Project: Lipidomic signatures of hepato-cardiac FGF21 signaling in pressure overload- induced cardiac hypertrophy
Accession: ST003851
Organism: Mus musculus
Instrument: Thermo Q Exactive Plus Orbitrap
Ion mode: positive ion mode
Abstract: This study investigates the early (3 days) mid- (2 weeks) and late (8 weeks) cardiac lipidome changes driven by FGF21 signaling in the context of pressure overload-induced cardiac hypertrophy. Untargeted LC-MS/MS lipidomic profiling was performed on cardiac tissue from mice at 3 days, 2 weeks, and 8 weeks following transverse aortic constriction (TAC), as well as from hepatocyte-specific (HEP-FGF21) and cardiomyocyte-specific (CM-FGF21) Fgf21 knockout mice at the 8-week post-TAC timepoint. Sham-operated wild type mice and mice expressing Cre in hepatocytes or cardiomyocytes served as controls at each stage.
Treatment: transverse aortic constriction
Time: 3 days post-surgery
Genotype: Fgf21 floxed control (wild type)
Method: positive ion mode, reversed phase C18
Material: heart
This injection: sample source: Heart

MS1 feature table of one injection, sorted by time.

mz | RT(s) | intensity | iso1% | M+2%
627.2926 | 107 | 3.3e5 | 28 | -
184.0730 | 107 | 3.2e5 | - | -
506.3599 | 107 | 3.1e5 | 34 | -
608.3221 | 107 | 3.0e5 | 29 | -
552.3294 | 107 | 2.1e5 | - | -
535.3536 | 107 | 2.1e5 | 65 | -
805.0253 | 107 | 1.9e5 | 88 | -
657.4801 | 107 | 1.9e5 | - | -
626.2946 | 107 | 1.8e5 | - | -
1140.6274 | 107 | 1.6e5 | 50 | -
825.5015 | 107 | 1.6e5 | 82 | -
568.4081 | 107 | 1.4e5 | - | -
808.5348 | 107 | 1.1e5 | - | -
797.0360 | 107 | 1.1e5 | - | -
843.4901 | 107 | 1.1e5 | 97 | -
1162.6090 | 107 | 9.8e4 | 72 | -
563.8197 | 107 | 9.5e4 | - | -
1198.5866 | 107 | 9.1e4 | 64 | 96
730.5668 | 107 | 9.0e4 | - | -
184.0713 | 107 | 9.0e4 | - | -
771.4530 | 107 | 8.9e4 | - | -
387.3093 | 107 | 8.3e4 | - | -
623.2862 | 107 | 8.0e4 | - | -
326.3044 | 108 | 4.7e5 | 20 | -
287.2360 | 108 | 3.0e5 | 21 | -
584.4708 | 108 | 1.5e5 | 38 | -
617.2639 | 108 | 1.4e5 | - | -
649.2743 | 108 | 1.3e5 | - | -
614.3394 | 108 | 1.2e5 | 45 | -
622.4068 | 108 | 1.1e5 | - | -
637.3394 | 108 | 8.4e4 | - | -
261.2281 | 109 | 2.3e5 | - | -
369.3829 | 109 | 1.0e5 | - | -
550.3855 | 110 | 1.4e6 | 32 | 5
164.1433 | 110 | 4.7e5 | - | -
540.4452 | 110 | 2.2e5 | 27 | -
354.3356 | 110 | 2.0e5 | - | -
362.2680 | 110 | 1.2e5 | - | -
723.5300 | 110 | 1.1e5 | 50 | -
336.3250 | 110 | 1.1e5 | - | -
686.5402 | 110 | 9.6e4 | - | -
412.3888 | 110 | 8.2e4 | - | -
412.4257 | 110 | 7.5e4 | - | -
767.5560 | 111 | 2.8e5 | 51 | -
371.1005 | 111 | 2.3e5 | - | -
582.2063 | 111 | 1.8e5 | - | -
384.2811 | 111 | 1.6e5 | 55 | -
256.2629 | 111 | 1.1e5 | - | -
399.3938 | 111 | 1.0e5 | - | -
413.4093 | 111 | 6.9e4 | - | -
430.3881 | 112 | 4.3e5 | 30 | -
554.1751 | 112 | 3.5e5 | 35 | 21
566.3452 | 112 | 1.1e5 | 31 | -
504.3060 | 113 | 4.6e5 | 26 | -
642.5149 | 113 | 1.2e5 | - | -
386.1646 | 113 | 1.1e5 | - | -
526.2868 | 113 | 1.1e5 | - | -
464.3130 | 113 | 1.1e5 | - | -
472.3994 | 113 | 1.1e5 | - | -
539.2409 | 113 | 7.8e4 | - | -
440.4096 | 114 | 4.5e5 | 29 | -
496.4205 | 114 | 1.9e5 | 26 | -
400.3782 | 114 | 1.7e5 | 30 | -
585.2708 | 115 | 1.6e5 | 30 | -
396.3835 | 115 | 1.3e5 | 28 | -
206.1022 | 115 | 7.4e4 | - | -
370.3677 | 115 | 5.1e5 | 25 | -
452.3948 | 116 | 1.7e5 | 24 | -
225.2088 | 116 | 1.7e5 | - | -
598.4892 | 116 | 1.4e5 | - | -
211.1934 | 116 | 1.3e5 | - | -
239.2245 | 116 | 7.5e4 | - | -
438.3940 | 116 | 7.0e4 | - | -
372.3470 | 117 | 1.8e5 | 21 | -
352.3207 | 117 | 7.7e4 | - | -
298.3465 | 118 | 1.1e5 | - | -
767.5573 | 118 | 3.8e5 | 49 | -
282.2789 | 118 | 1.9e5 | - | -
554.4631 | 119 | 1.2e5 | - | -
674.4395 | 119 | 1.2e5 | 37 | -
691.5302 | 121 | 1.2e6 | 39 | -
415.2368 | 121 | 7.1e5 | 21 | -
727.6011 | 121 | 6.1e5 | 40 | -
353.2661 | 121 | 5.3e5 | 20 | -
713.5855 | 121 | 5.3e5 | 37 | -
399.2590 | 121 | 4.1e5 | 24 | 12
745.5143 | 121 | 3.7e5 | 35 | -
313.2734 | 121 | 3.5e5 | 20 | -
331.2843 | 121 | 3.3e5 | 19 | -
690.5333 | 121 | 2.5e5 | - | -
714.4734 | 121 | 1.8e5 | - | -
686.5738 | 121 | 1.6e5 | - | -
425.2222 | 121 | 1.6e5 | - | -
480.4050 | 121 | 1.4e5 | - | -
726.6043 | 121 | 1.2e5 | - | -
229.2273 | 121 | 1.2e5 | - | -
714.6056 | 121 | 1.2e5 | 45 | -
483.2244 | 121 | 1.1e5 | - | -
408.3683 | 121 | 1.1e5 | - | -
729.5367 | 121 | 1.0e5 | - | -
437.1936 | 121 | 9.5e4 | - | -
348.3107 | 121 | 8.6e4 | - | -
726.4709 | 121 | 8.5e4 | - | -
533.2802 | 121 | 7.4e4 | - | -
508.3766 | 122 | 1.3e5 | - | -
444.3796 | 123 | 1.6e5 | - | -
473.2647 | 123 | 1.3e5 | 33 | -
430.3640 | 123 | 1.3e5 | - | -
228.1957 | 124 | 3.1e5 | 14 | -
431.3844 | 124 | 2.7e5 | 23 | -
445.4001 | 124 | 1.5e5 | - | -
510.4369 | 124 | 1.1e5 | - | -
584.3951 | 125 | 2.3e5 | 33 | -
652.5000 | 125 | 8.0e4 | - | -
546.3711 | 126 | 3.3e5 | 33 | 7
560.3868 | 126 | 2.6e5 | 34 | -
459.2656 | 126 | 1.4e5 | - | -
850.5424 | 127 | 9.6e4 | 108 | -
488.4098 | 127 | 9.6e4 | 32 | -
604.1291 | 128 | 1.2e5 | - | -
510.3913 | 129 | 3.5e5 | 26 | -
560.3685 | 129 | 1.1e5 | - | -
466.4091 | 129 | 1.1e5 | - | -
698.3394 | 129 | 8.3e4 | 54 | -
740.3866 | 129 | 1.2e5 | - | -
754.4024 | 129 | 8.7e4 | - | -
670.3084 | 129 | 7.7e4 | - | -
340.3202 | 129 | 7.3e4 | - | -
466.3285 | 131 | 1.2e6 | 23 | 4
724.4093 | 131 | 7.8e4 | - | -
654.3312 | 131 | 7.0e4 | - | -
442.3879 | 132 | 1.9e5 | 31 | -
488.3105 | 132 | 8.7e4 | - | -
384.3831 | 133 | 1.7e5 | 25 | -
433.2851 | 135 | 4.4e5 | 26 | -
228.1957 | 136 | 2.9e5 | - | -
431.3846 | 136 | 2.4e5 | 26 | -
445.4000 | 136 | 1.4e5 | - | -
244.1906 | 136 | 1.1e5 | - | -
430.3642 | 136 | 7.8e4 | - | -
468.3451 | 136 | 8.2e4 | - | -
326.3054 | 136 | 8.0e4 | - | -
430.3892 | 138 | 1.9e5 | 25 | -
623.5726 | 140 | 1.7e5 | 36 | -
561.4186 | 142 | 6.9e4 | - | -
484.4362 | 142 | 1.2e5 | 38 | -
695.5573 | 143 | 1.0e5 | 38 | -
452.3864 | 146 | 8.0e4 | - | -
429.2526 | 146 | 7.0e4 | - | -
503.8583 | 148 | 8.6e4 | 59 | -
328.3210 | 149 | 9.1e5 | 20 | -
544.3923 | 149 | 1.4e5 | 32 | -
885.3685 | 149 | 9.3e4 | 63 | -
558.4080 | 149 | 9.0e4 | - | -
902.3952 | 149 | 8.0e4 | 56 | -
930.4271 | 149 | 7.0e4 | 67 | -
525.8718 | 150 | 1.8e5 | 72 | -
211.1935 | 150 | 1.7e5 | - | -
369.3514 | 151 | 7.1e4 | - | -
641.5291 | 151 | 7.1e4 | - | -
340.3935 | 151 | 8.9e4 | - | -
695.5572 | 153 | 7.8e4 | 43 | -
455.3343 | 155 | 4.2e5 | 22 | -
478.4103 | 155 | 2.7e5 | 27 | -
415.3418 | 155 | 2.2e5 | 26 | -
450.3790 | 155 | 1.7e5 | 26 | -
492.4259 | 155 | 1.6e5 | 25 | -
310.3101 | 155 | 8.8e4 | - | -
284.2945 | 156 | 2.2e5 | 20 | -
552.4027 | 156 | 1.7e6 | 30 | 5
512.3951 | 156 | 9.5e4 | - | -
574.3848 | 156 | 8.3e4 | - | -
454.4256 | 158 | 1.6e5 | 30 | -
466.3680 | 159 | 7.7e5 | 34 | -
456.4047 | 159 | 7.5e5 | 30 | 4
239.2246 | 159 | 9.4e4 | - | -
578.4182 | 159 | 1.2e5 | 35 | -
525.8716 | 159 | 9.9e4 | - | -
482.4203 | 161 | 2.8e5 | 29 | -
225.2089 | 161 | 2.1e5 | - | -
628.1952 | 162 | 4.2e5 | 50 | 28
458.4719 | 162 | 3.4e5 | 34 | -
656.2262 | 162 | 9.7e4 | 54 | -
227.2060 | 162 | 7.3e4 | - | -
598.4106 | 164 | 2.6e5 | 37 | -
468.4412 | 166 | 2.2e5 | 31 | -
458.4204 | 173 | 2.2e5 | 25 | -
450.4305 | 174 | 9.7e5 | 31 | -
468.4412 | 174 | 1.4e5 | - | -
511.2558 | 174 | 1.1e5 | - | -
401.3412 | 174 | 9.8e4 | - | -
306.1907 | 174 | 7.6e4 | - | -
195.1228 | 175 | 1.7e5 | - | -
792.5175 | 175 | 7.4e4 | 58 | -
557.4437 | 176 | 1.3e6 | - | -
746.5959 | 176 | 8.5e5 | - | -
443.2680 | 176 | 8.4e5 | 24 | -
341.3046 | 176 | 8.4e5 | 24 | -
769.6478 | 176 | 7.4e5 | 45 | 11
801.5766 | 176 | 7.1e5 | 45 | -
175.9545 | 176 | 6.5e5 | - | -
770.5357 | 176 | 5.9e5 | 46 | -
185.9834 | 176 | 5.4e5 | - | -
742.6370 | 176 | 5.1e5 | 42 | -
194.1175 | 176 | 4.1e5 | - | -
174.9567 | 176 | 4.1e5 | - | -
818.5667 | 176 | 3.4e5 | - | -
427.2905 | 176 | 3.3e5 | 24 | -
763.5660 | 176 | 2.9e5 | 46 | -
365.3234 | 176 | 2.8e5 | - | -
184.9856 | 176 | 2.8e5 | - | -
437.1934 | 176 | 2.8e5 | 27 | -
453.2536 | 176 | 2.2e5 | 21 | -
202.9734 | 176 | 2.1e5 | - | -
460.2580 | 176 | 2.0e5 | - | -
201.9756 | 176 | 1.8e5 | - | -
791.5475 | 176 | 1.8e5 | - | -
768.6511 | 176 | 1.8e5 | - | -
838.5598 | 176 | 1.7e5 | 54 | -
229.2273 | 176 | 1.6e5 | - | -
785.5992 | 176 | 1.5e5 | 65 | -
290.1595 | 176 | 1.2e5 | - | -
741.5825 | 176 | 1.1e5 | - | -
186.9809 | 176 | 1.1e5 | - | -
463.3373 | 176 | 9.1e4 | - | -
334.1854 | 176 | 8.8e4 | - | -
382.3310 | 176 | 8.2e4 | - | -
870.5493 | 176 | 7.2e4 | - | -
315.2526 | 176 | 7.2e4 | - | -
836.5442 | 176 | 6.9e4 | - | -
300.1441 | 176 | 6.8e4 | - | -
359.3153 | 177 | 1.1e6 | 23 | -
376.3420 | 177 | 4.3e5 | - | -
415.2114 | 177 | 1.9e5 | 27 | -
290.2684 | 177 | 1.1e5 | - | -
162.9674 | 177 | 6.9e4 | - | -
783.6636 | 179 | 6.3e5 | 42 | -
195.1227 | 179 | 1.7e5 | - | -
436.3420 | 183 | 1.5e6 | 28 | -
478.3890 | 183 | 1.5e6 | 32 | 5
450.3576 | 183 | 1.3e6 | 28 | -
492.4047 | 183 | 1.2e6 | 33 | -
413.2661 | 183 | 6.9e5 | 30 | -
464.3735 | 183 | 3.0e5 | 30 | -
435.3217 | 183 | 7.9e4 | - | -
167.0339 | 183 | 7.0e4 | - | -
195.1227 | 184 | 1.5e5 | - | -
539.4423 | 185 | 1.2e5 | - | -
527.4035 | 185 | 7.2e4 | - | -
394.3677 | 186 | 2.9e5 | 28 | -
502.3159 | 187 | 1.1e5 | - | -
371.3151 | 187 | 4.2e5 | 25 | -
416.3730 | 187 | 1.9e5 | 27 | -
430.3888 | 187 | 1.7e5 | 25 | -
538.4229 | 187 | 1.0e5 | 34 | -
566.4178 | 187 | 8.1e4 | - | -
494.3597 | 189 | 2.5e5 | 26 | -
470.4195 | 189 | 9.6e4 | 29 | -
489.8701 | 189 | 8.8e4 | 81 | -
483.4146 | 189 | 8.6e4 | - | -
645.4467 | 189 | 8.2e4 | 70 | -
667.4599 | 192 | 1.7e5 | 84 | -
800.6453 | 192 | 1.1e5 | - | -
679.3636 | 194 | 1.5e6 | 33 | -
665.3480 | 194 | 7.7e5 | 31 | -
694.3994 | 194 | 7.1e5 | 37 | -
643.2919 | 194 | 4.3e5 | - | -
736.4095 | 194 | 2.9e5 | - | -
736.4454 | 194 | 2.3e5 | - | -
652.3524 | 194 | 1.5e5 | - | -
496.3759 | 195 | 7.1e4 | - | -
354.3360 | 195 | 7.1e4 | - | -
822.5647 | 195 | 2.8e5 | 47 | -
225.2089 | 195 | 2.7e5 | - | -
693.5776 | 195 | 1.3e5 | - | -
486.5032 | 196 | 4.4e5 | 36 | -
458.4203 | 197 | 1.0e6 | 31 | -
820.5491 | 197 | 2.0e5 | 49 | -
844.6722 | 198 | 7.9e4 | - | -
756.6196 | 199 | 2.2e5 | 44 | -
560.4233 | 199 | 1.7e5 | - | -
490.4253 | 200 | 1.9e5 | 35 | -
195.1226 | 200 | 1.5e5 | - | -
411.3441 | 200 | 1.3e5 | - | -
526.4105 | 200 | 1.0e5 | - | -
662.4101 | 200 | 1.4e5 | - | -
651.6033 | 200 | 1.0e5 | 38 | -
676.4258 | 200 | 7.7e4 | - | -
312.3255 | 200 | 7.2e4 | - | -
759.5648 | 202 | 8.9e5 | 43 | 29
450.3938 | 202 | 8.3e4 | - | -
881.5890 | 202 | 8.1e4 | 48 | -
195.1227 | 202 | 1.5e5 | - | -
512.4678 | 204 | 7.0e4 | - | -
712.5941 | 206 | 3.3e5 | 40 | -
576.4188 | 206 | 1.3e5 | - | -
800.6466 | 206 | 1.1e5 | 45 | -
546.4082 | 206 | 2.7e5 | 33 | -
584.4526 | 206 | 1.7e5 | - | -
560.4236 | 206 | 1.5e5 | - | -
459.3027 | 206 | 8.2e4 | - | -
368.4247 | 209 | 1.0e6 | 26 | 3
458.4204 | 209 | 4.3e5 | 31 | -
820.5488 | 209 | 2.2e5 | 55 | -
211.1934 | 209 | 2.2e5 | - | -
822.5650 | 209 | 1.8e5 | 49 | -
213.1904 | 209 | 7.8e4 | - | -
838.5595 | 209 | 2.8e5 | 51 | 13
388.2688 | 210 | 1.1e5 | - | -
749.5459 | 210 | 8.1e4 | - | -
884.5435 | 211 | 1.8e6 | 55 | 16
889.4988 | 211 | 5.3e5 | 57 | 15
867.5171 | 211 | 3.4e5 | 52 | -
912.5749 | 211 | 2.1e5 | 52 | -
911.4805 | 211 | 1.8e5 | 49 | -
954.6216 | 211 | 1.6e5 | 54 | -
926.5904 | 211 | 1.6e5 | 65 | -
968.6372 | 211 | 1.5e5 | - | -
849.5065 | 211 | 1.4e5 | 47 | -
580.4336 | 212 | 9.3e5 | 31 | 6
702.2134 | 212 | 4.9e5 | 57 | 35
420.2953 | 212 | 7.0e4 | - | -
497.4671 | 213 | 1.9e6 | 32 | -
410.3623 | 213 | 1.2e6 | 27 | -
511.4830 | 213 | 8.9e5 | 34 | -
455.4202 | 213 | 5.0e5 | - | -
469.4359 | 213 | 3.5e5 | - | -
606.4490 | 213 | 2.5e5 | 32 | -
756.6189 | 213 | 1.7e5 | 40 | -
154.1224 | 213 | 1.3e5 | - | -
483.4516 | 213 | 1.1e5 | - | -
759.5640 | 213 | 9.7e4 | - | -
774.5643 | 213 | 8.8e4 | 42 | -
668.5669 | 214 | 5.1e5 | 39 | -
312.3254 | 214 | 9.7e4 | - | -
484.4359 | 215 | 6.8e5 | 30 | -
510.4518 | 215 | 1.0e5 | 40 | -
705.5776 | 216 | 1.1e5 | 44 | -
478.4257 | 219 | 9.9e4 | - | -
860.5442 | 222 | 1.7e5 | 53 | -
361.2734 | 222 | 1.2e5 | 27 | -
338.3413 | 223 | 1.5e6 | 23 | -
712.5940 | 223 | 1.7e5 | 47 | -
410.3181 | 224 | 7.6e4 | - | -
624.5418 | 225 | 6.4e5 | 33 | -
809.5524 | 225 | 8.1e4 | - | -
886.5599 | 226 | 1.7e5 | 51 | -
387.2891 | 226 | 1.1e5 | - | -
217.1045 | 226 | 6.8e4 | - | -
473.2648 | 228 | 2.0e5 | 30 | -
366.2480 | 228 | 1.0e5 | - | -
418.2796 | 228 | 1.0e5 | - | -
841.4997 | 229 | 4.1e5 | 49 | 11
784.5282 | 229 | 1.7e5 | 48 | -
864.5756 | 229 | 1.3e5 | 57 | -
878.5911 | 229 | 1.2e5 | 54 | -
836.5443 | 230 | 9.1e5 | 51 | -
337.2731 | 230 | 8.0e5 | 23 | -
385.2736 | 230 | 6.8e5 | 28 | -
819.5176 | 230 | 1.9e5 | 48 | -
863.4814 | 230 | 1.2e5 | 51 | -
801.5073 | 230 | 9.2e4 | 53 | -
920.6379 | 230 | 8.7e4 | 55 | -
176.1393 | 230 | 7.4e4 | - | -
521.4319 | 232 | 1.7e5 | 34 | -
511.4839 | 232 | 1.3e5 | 29 | -
424.3785 | 232 | 9.9e4 | - | -
525.4995 | 232 | 7.1e4 | - | -
665.5105 | 233 | 1.3e5 | 36 | -
808.5495 | 233 | 9.3e4 | - | -
593.4893 | 233 | 7.6e4 | - | -
826.5390 | 233 | 3.2e5 | 50 | 14
668.5678 | 234 | 2.0e5 | 33 | -
844.5491 | 234 | 9.1e4 | 54 | -
582.8875 | 236 | 7.3e4 | 59 | -
580.5154 | 237 | 7.8e5 | 32 | -
488.8816 | 238 | 9.2e4 | - | -
823.5681 | 239 | 9.2e4 | - | -
810.5437 | 241 | 3.2e5 | 52 | 24
962.7405 | 242 | 1.0e6 | 58 | 19
321.5846 | 242 | 4.5e5 | 58 | -
594.4495 | 243 | 1.7e5 | 33 | -
838.5598 | 243 | 1.7e5 | 53 | -
195.1228 | 244 | 1.3e5 | - | -
385.2734 | 244 | 1.2e5 | - | -
886.5597 | 244 | 9.1e4 | 52 | -
387.2889 | 244 | 8.1e4 | - | -
344.2943 | 245 | 2.2e5 | 22 | -
856.5126 | 245 | 1.4e5 | 51 | -
784.4913 | 245 | 8.6e4 | 53 | -
612.1636 | 246 | 8.4e4 | 52 | -
336.2595 | 247 | 8.3e5 | 65 | -
195.1226 | 248 | 1.4e5 | - | -
624.5410 | 249 | 1.9e5 | 33 | -
801.5525 | 249 | 1.4e5 | 47 | -
470.4720 | 249 | 9.0e4 | - | -
227.2059 | 250 | 9.4e4 | - | -
337.2730 | 251 | 4.2e5 | 24 | -
882.5283 | 251 | 1.9e5 | 56 | 16
788.5440 | 251 | 1.7e5 | 45 | -
